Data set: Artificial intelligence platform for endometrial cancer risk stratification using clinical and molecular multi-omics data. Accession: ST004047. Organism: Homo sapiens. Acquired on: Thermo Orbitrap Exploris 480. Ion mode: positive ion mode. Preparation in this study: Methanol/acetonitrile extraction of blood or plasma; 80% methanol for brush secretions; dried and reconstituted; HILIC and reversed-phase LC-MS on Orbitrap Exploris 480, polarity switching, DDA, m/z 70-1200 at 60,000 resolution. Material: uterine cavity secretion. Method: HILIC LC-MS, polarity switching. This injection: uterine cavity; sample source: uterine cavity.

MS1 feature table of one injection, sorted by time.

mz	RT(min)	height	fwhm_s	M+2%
159.076	2.89	1.0e6	8	-
874.075	2.89	1.0e6	5	-
198.149	2.89	5.6e5	4	-
293.259	2.90	3.3e6	23	-
796.524	2.90	1.9e6	10	-
338.050	2.90	1.8e6	3	-
608.414	2.90	1.3e6	7	-
366.285	2.90	1.2e6	9	-
317.189	2.90	1.2e6	20	-
340.048	2.90	9.6e5	17	-
842.589	2.91	2.0e6	10	-
904.106	2.91	2.0e6	5	-
642.479	2.91	1.7e6	9	-
908.651	2.91	1.6e6	3	-
453.343	2.91	1.5e6	7	-
396.310	2.91	1.0e6	9	-
554.057	2.91	8.3e5	11	-
274.274	2.91	7.7e5	9	-
239.149	2.91	6.9e5	16	-
137.054	2.92	2.7e6	5	-
623.090	2.92	1.5e6	4	-
181.010	2.92	1.4e6	6	-
225.160	2.92	1.4e6	7	-
414.761	2.92	1.2e6	5	-
250.105	2.93	4.1e6	7	-
925.619	2.93	3.8e6	4	-
114.059	2.93	2.3e6	5	-
394.295	2.93	1.6e6	13	-
268.069	2.93	1.2e6	10	-
816.514	2.93	9.1e5	3	-
181.053	2.93	9.0e5	11	-
702.500	2.94	4.9e6	4	-
828.514	2.94	3.7e6	7	-
640.409	2.94	2.6e6	9	-
115.072	2.94	2.2e6	9	-
714.065	2.94	2.0e6	13	-
423.275	2.96	1.5e6	8	-
864.572	2.96	1.5e6	7	-
119.035	2.97	6.6e6	8	-
424.327	2.97	6.1e6	7	-
175.002	2.97	5.4e6	7	-
372.311	2.97	3.9e6	12	-
309.131	2.97	1.7e6	10	-
404.143	2.97	1.3e6	9	-
712.466	2.97	1.0e6	6	-
133.050	2.97	9.9e5	12	-
71.012	2.97	8.1e5	11	-
178.072	2.98	3.4e6	11	-
347.160	2.98	2.2e6	11	-
774.562	2.98	2.1e6	9	-
94.040	2.98	1.5e6	11	-
73.029	2.98	1.2e6	10	-
872.543	2.99	3.0e6	10	-
248.186	2.99	2.2e6	5	-
174.185	2.99	2.1e6	4	-
290.086	2.99	1.5e6	7	-
152.022	2.99	1.4e6	10	-
137.068	2.99	1.3e6	9	-
684.435	3.00	5.4e6	5	-
218.139	3.00	5.1e6	4	-
686.506	3.00	2.9e6	6	-
948.132	3.00	2.6e6	4	-
838.557	3.00	2.4e6	8	-
73.028	3.00	1.3e6	11	-
703.575	3.00	1.1e6	7	-
160.061	3.00	9.5e5	7	-
816.575	3.01	4.2e6	7	-
916.569	3.01	1.8e6	15	-
268.080	3.02	6.4e6	9	-
308.243	3.02	4.3e6	8	-
370.295	3.02	3.1e6	13	-
268.140	3.02	3.1e6	7	-
268.074	3.02	2.6e6	10	-
244.199	3.03	2.9e6	4	-
136.069	3.03	2.6e6	9	-
114.076	3.03	2.2e6	5	-
445.288	3.03	1.7e6	12	-
284.099	3.03	1.5e6	10	-
359.236	3.03	1.2e6	3	-
467.803	3.03	9.8e5	11	-
130.061	3.03	8.1e5	6	-
818.588	3.04	1.9e6	8	-
791.563	3.04	1.6e6	7	-
136.071	3.04	9.9e5	5	-
947.633	3.05	1.1e6	5	-
788.545	3.05	7.9e5	7	-
728.461	3.07	4.2e6	5	-
746.526	3.07	3.0e6	4	-
240.233	3.07	1.5e6	3	-
343.296	3.07	9.9e5	3	-
198.149	3.07	9.2e5	5	-
790.559	3.08	3.7e6	7	-
830.556	3.08	8.8e5	7	-
800.519	3.08	8.2e5	5	-
103.131	3.08	8.0e5	6	-
206.118	3.09	2.6e6	5	-
730.531	3.09	1.8e6	7	-
454.389	3.09	1.2e6	3	-
458.788	3.10	6.7e5	9	-
441.330	3.10	6.0e5	3	-
